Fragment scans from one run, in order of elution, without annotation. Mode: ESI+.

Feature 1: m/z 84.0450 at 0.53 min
56.0502/22
84.0450/100

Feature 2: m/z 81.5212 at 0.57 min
56.9655/100
79.0549/14

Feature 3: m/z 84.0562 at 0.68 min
56.0502/31
84.0562/100

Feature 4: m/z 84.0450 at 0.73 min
56.0502/21
84.0450/100

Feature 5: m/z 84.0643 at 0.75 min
56.0502/100

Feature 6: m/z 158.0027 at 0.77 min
54.9476/23
60.9871/5
67.0548/4
70.9424/25
74.0242/4
78.9976/31
88.9529/11
97.0081/100
106.9923/31
111.9687/50
125.0027/89
129.9790/22
139.9634/4

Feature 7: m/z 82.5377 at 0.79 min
56.0502/4
62.0245/19
71.0298/100
80.0350/6

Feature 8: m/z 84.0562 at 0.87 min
56.0502/32
84.0562/100

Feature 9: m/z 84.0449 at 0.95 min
56.0502/20
84.0450/100

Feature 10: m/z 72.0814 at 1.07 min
55.0185/3
55.0549/31
57.0580/10
72.0814/100

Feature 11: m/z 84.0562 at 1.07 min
56.0502/29
84.0562/100

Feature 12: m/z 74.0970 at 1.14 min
56.0502/42
57.0342/15
57.0705/2
74.0971/100

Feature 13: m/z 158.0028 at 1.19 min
54.9476/27
60.9871/4
70.9424/28
78.9976/27
88.9529/11
97.0081/100
106.9923/28
111.9687/48
125.0028/77
129.9791/20

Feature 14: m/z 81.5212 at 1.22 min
56.9655/100
79.0547/12

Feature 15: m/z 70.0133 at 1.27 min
54.5441/20
54.6606/20
56.9655/100

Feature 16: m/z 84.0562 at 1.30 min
56.0502/32
84.0562/100

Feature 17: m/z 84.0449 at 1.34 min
56.0502/21
84.0450/100

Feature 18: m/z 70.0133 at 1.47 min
56.9655/100
60.4934/19

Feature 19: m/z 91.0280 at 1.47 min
56.9655/100
65.0393/5
68.0123/6
72.9378/24
79.0184/5

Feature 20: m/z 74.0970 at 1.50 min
56.0502/43
57.0342/12
74.0971/100

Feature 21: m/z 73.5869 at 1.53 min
51.0580/55
55.0549/13
56.0502/16
58.0658/26
70.0658/8
72.0814/100

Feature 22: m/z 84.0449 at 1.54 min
55.0549/2
56.0502/23
67.0549/1
84.0450/100

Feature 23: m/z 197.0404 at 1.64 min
68.9828/21
82.0143/15
86.9932/27
100.0248/38
105.0036/25
110.0090/10
118.0351/7
128.0194/100
146.0298/15

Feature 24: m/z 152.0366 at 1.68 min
70.9804/100
84.0119/60
88.9908/73
102.0223/58
107.0012/22
112.0066/34
120.0327/5
130.0170/87
148.0274/6

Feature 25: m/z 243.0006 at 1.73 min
100.9757/6
118.9861/18
136.9965/42
146.9808/13
155.0070/10
164.9913/49
174.9757/7
192.9863/38
202.9704/25
220.9811/100

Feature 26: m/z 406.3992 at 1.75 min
56.9655/10
84.9603/100
102.9707/12
130.9331/16
158.9278/48
176.9384/48
194.9492/12
204.9332/17
214.9174/9
216.9507/18
222.9439/7
232.9282/69
234.9612/14
250.9387/33

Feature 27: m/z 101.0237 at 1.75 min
56.9655/100
70.0133/22
79.0185/24

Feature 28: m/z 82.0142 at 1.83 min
56.9655/11
62.0245/39
71.0297/100
82.0144/7

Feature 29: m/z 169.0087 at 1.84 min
68.9828/55
82.0144/40
86.9563/6
86.9932/39
100.0248/35
105.0037/12
110.0091/38
118.0351/8
128.0194/100
146.0298/10

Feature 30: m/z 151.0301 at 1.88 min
68.9828/36
69.9836/100
82.0143/17
83.0151/68
83.0176/9
86.9932/22
87.9940/65
100.0247/14
101.0256/51
106.0044/15
111.0097/37
111.0124/8
128.0193/16
129.0200/75

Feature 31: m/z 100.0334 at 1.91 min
56.9654/32
58.9615/10
58.9985/8
59.0030/6
59.0658/6
68.0082/6
74.9765/5
82.0143/100
83.0247/7

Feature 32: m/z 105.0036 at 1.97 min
68.9828/100
86.9932/100
105.0036/58

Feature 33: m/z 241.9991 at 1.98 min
84.9603/6
116.9886/11
134.9990/43
144.9832/10
153.0095/14
162.9938/53
172.9782/7
190.9888/38
200.9731/24
218.9837/100

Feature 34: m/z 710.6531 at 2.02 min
122.9248/90
206.8859/100
290.8471/19

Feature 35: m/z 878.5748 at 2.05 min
122.9248/91
206.8859/100
222.9881/9
290.8471/52

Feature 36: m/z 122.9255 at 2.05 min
54.0346/79
68.0502/51
69.0454/60
80.0500/64
81.0453/40
83.0610/56
96.0450/100
96.0562/41
97.0084/35
101.0258/60
112.0396/69

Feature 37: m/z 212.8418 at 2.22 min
55.0186/6
55.0550/10
67.0549/11
84.9604/6
88.0764/12
93.0371/8
93.0708/6
95.0497/9
95.0859/6
111.0809/6
161.0296/5
195.1385/7
196.8732/5
212.8423/100

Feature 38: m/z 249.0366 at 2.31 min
98.9846/16
101.0088/59
113.0088/17
119.0192/100
129.0034/45
131.0190/46
143.0189/36
147.0138/79
155.0189/30
159.0139/22
161.0296/25
173.0296/21
189.0245/34
249.0368/16

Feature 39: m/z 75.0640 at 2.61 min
56.9655/6
57.0341/10
57.0454/60
57.0535/53
58.0294/100
73.3876/5
75.0640/71

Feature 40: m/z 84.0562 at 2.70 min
56.0502/38
84.0562/100

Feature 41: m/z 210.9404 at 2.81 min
53.0030/4
56.9655/16
61.0291/4
78.9975/5
81.0704/4
98.9759/4
99.0038/10
125.0191/100
149.0027/14
150.9982/98
169.0087/13
178.9932/7
197.0038/27
210.9407/7

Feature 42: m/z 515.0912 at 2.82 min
56.9655/60
98.9758/51
110.9757/30
116.9862/27
128.9860/39
146.9964/21
174.8865/100
190.9861/22
201.0071/32
208.9967/17
219.0176/25
232.9967/34
261.0280/41
279.0387/17

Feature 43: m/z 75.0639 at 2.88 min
52.9509/5
56.3596/5
56.4122/5
56.9655/100
57.0342/15
57.0454/65
57.0535/39
58.0294/98
63.3397/5
72.6457/5
73.0370/4
75.0640/45

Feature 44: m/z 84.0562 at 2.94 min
56.0502/31
84.0562/100

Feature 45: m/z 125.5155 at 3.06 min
56.9655/17
84.9603/100
102.9707/16
120.9810/5

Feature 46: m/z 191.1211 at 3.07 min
55.9351/32
56.9655/100
72.9378/10
84.9603/15
98.9757/10
105.9635/12
128.9509/27
128.9862/17
144.9808/9
146.9614/21
146.9964/18
162.9914/13
165.0071/13
176.9807/16

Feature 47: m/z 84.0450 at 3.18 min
56.0502/22
84.0450/100

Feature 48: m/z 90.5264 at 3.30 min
56.9655/100
70.0133/4
79.0185/11

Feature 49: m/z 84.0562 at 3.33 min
56.0502/33
84.0562/100

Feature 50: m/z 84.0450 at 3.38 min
56.0502/23
84.0450/100

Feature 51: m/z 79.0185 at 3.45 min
56.9655/100
58.5053/11
63.9984/9
67.5106/23
79.0218/8

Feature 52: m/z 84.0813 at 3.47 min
56.0502/100
84.0813/69

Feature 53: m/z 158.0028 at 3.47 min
54.9476/32
60.9871/5
63.0028/6
67.0549/5
70.0658/5
70.9425/28
78.9977/34
84.9603/6
88.9529/12
97.0081/100
106.9923/30
111.9687/53
125.0027/74
129.9791/20

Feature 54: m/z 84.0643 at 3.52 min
56.0502/100

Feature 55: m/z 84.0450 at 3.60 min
56.0502/26
84.0450/100

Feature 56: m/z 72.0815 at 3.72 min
55.0185/5
55.0549/27
56.0503/1
57.0580/11
72.0814/100

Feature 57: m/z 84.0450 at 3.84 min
56.0502/21
84.0450/100

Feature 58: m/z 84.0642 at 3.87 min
56.0502/100

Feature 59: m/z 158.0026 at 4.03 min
54.9476/22
60.9871/5
70.0658/4
70.9424/26
78.9977/33
88.9529/12
97.0081/100
106.9923/27
111.9687/49
125.0027/85
129.9791/19

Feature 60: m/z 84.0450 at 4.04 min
56.0502/20
84.0450/100

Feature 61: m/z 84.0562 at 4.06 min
56.0502/31
84.0562/100

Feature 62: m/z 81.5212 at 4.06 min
56.9655/100
71.8823/5
79.0548/15

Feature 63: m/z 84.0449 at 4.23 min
56.0502/19
84.0450/100

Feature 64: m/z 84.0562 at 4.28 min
53.0029/1
56.0502/30
84.0562/100

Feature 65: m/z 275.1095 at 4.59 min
56.9655/49
110.9757/44
128.9861/37
146.9965/14
156.9809/19
174.9915/100
193.0020/60
275.1100/67

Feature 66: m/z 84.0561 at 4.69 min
56.0502/33
84.0562/100

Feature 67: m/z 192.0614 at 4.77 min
56.9655/17
68.9828/22
82.0143/11
86.9932/29
98.9758/37
100.0247/42
105.0036/36
116.9862/14
118.0352/9
119.0178/14
123.9645/10
128.0195/100
146.0296/19
158.9967/13

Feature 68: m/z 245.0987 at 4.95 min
55.9350/7
56.9655/11
69.0704/6
70.0657/6
72.9378/7
84.9603/12
93.0369/4
107.9230/4
184.9691/6
203.0556/5
220.0345/8
221.9307/12
224.8000/4
245.0996/100

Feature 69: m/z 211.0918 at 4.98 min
60.9872/5
68.9827/6
78.9976/10
80.9932/7
84.9603/5
86.9932/11
97.0080/21
99.0037/100
100.0247/5
105.0036/21
126.9983/29
128.0194/16
147.0634/25
165.0740/25

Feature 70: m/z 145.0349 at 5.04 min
60.9871/12
62.9297/5
75.0267/6
78.9976/16
93.0371/12
97.0080/31
121.9664/6
122.0195/100

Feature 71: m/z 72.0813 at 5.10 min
55.0549/47
57.0580/19
72.0814/100

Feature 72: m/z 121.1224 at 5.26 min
78.0424/6
92.0580/10
93.0703/5
94.0737/14
95.0497/5
96.0529/7
103.0546/5
104.0580/100

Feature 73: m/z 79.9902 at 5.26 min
51.1233/5
53.0029/100
53.9982/8
55.6616/4
56.7350/5
58.6811/5
67.9899/20
77.7238/6

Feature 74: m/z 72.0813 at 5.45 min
55.0549/47
57.0580/18
72.0814/100

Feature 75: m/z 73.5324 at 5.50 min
51.9889/22
55.5394/21
55.5435/19
56.0502/89
56.0583/100
57.0342/34
57.4824/23
58.0615/37
60.0570/22
66.8834/22
68.1470/24
68.6429/28
71.0297/33
71.6345/20

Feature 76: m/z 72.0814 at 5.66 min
55.0549/43
57.0580/17
72.0814/100

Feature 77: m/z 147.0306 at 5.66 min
56.0582/4
60.9871/12
64.9279/7
78.9976/12
97.0081/21
122.0194/5
123.9645/7
124.0151/100
142.0255/11
147.0308/7

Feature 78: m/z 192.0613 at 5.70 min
68.9828/17
82.0143/15
86.9932/28
99.0038/6
100.0248/40
105.0036/30
110.0090/9
118.0352/10
123.0142/4
123.9645/8
128.0194/100
146.0299/13
151.0354/7
169.0348/5

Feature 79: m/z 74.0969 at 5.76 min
56.0502/21
57.0342/8
57.0705/3
74.0970/100

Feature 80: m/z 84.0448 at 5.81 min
53.0030/1
56.0502/18
58.9810/1
84.0450/100

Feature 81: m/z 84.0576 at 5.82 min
53.0029/7
56.0502/36
66.0836/3
84.0562/100

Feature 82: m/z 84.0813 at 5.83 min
53.0029/8
56.0502/100
70.0912/7
81.0733/6
84.0813/16

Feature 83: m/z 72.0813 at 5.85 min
55.0549/41
57.0580/16
72.0814/100

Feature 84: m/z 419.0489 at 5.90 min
56.9655/100
71.0861/5
98.9758/49
116.9862/40
134.9964/24
143.0015/24
149.0234/7
161.0121/60
179.0227/22
203.0226/51
221.0333/14
229.0018/11
247.0124/38

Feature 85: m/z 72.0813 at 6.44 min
55.0549/43
57.0580/16
72.0814/100

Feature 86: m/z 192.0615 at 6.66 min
68.9828/24
82.0143/14
86.9932/34
100.0247/46
105.0036/35
110.0089/11
118.0352/12
118.0415/6
123.0140/5
123.9644/7
128.0194/100
146.0296/18
151.0353/7
169.0346/5

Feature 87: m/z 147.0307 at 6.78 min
56.0583/4
60.9871/12
64.9279/10
78.9976/12
97.0080/18
122.0195/5
123.9645/11
124.0151/100
142.0254/10
147.0308/6

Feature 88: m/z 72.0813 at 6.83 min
55.0549/38
57.0580/16
72.0814/100

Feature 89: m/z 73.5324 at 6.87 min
51.5901/5
53.0393/6
55.0549/100
56.0502/16
56.0583/26
57.0340/5
58.0420/8
66.4213/5
66.8732/4
71.4276/4

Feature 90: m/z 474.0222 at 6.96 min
56.9655/23
98.9758/100
116.9862/48
134.9966/11
158.9965/13
177.0071/6
242.0522/7
253.0052/5
258.0471/6
276.0576/26
332.9619/22

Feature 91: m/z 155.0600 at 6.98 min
72.9378/100
90.9482/26
113.9640/44
128.0496/5
131.9744/20
155.0604/26

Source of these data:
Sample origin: Arabidopsis thaliana
MS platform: Q Exactive
This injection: treatment: wounding; setting: far-red enriched light; method: C18 reverse phase, positive ESI, Q Exactive; genotype: wild type (Col); extract: methanol-water (1:1); material: leaves; time: 6 h after wounding
Dataset: Athaliana WT mutant 0-6h positive mode
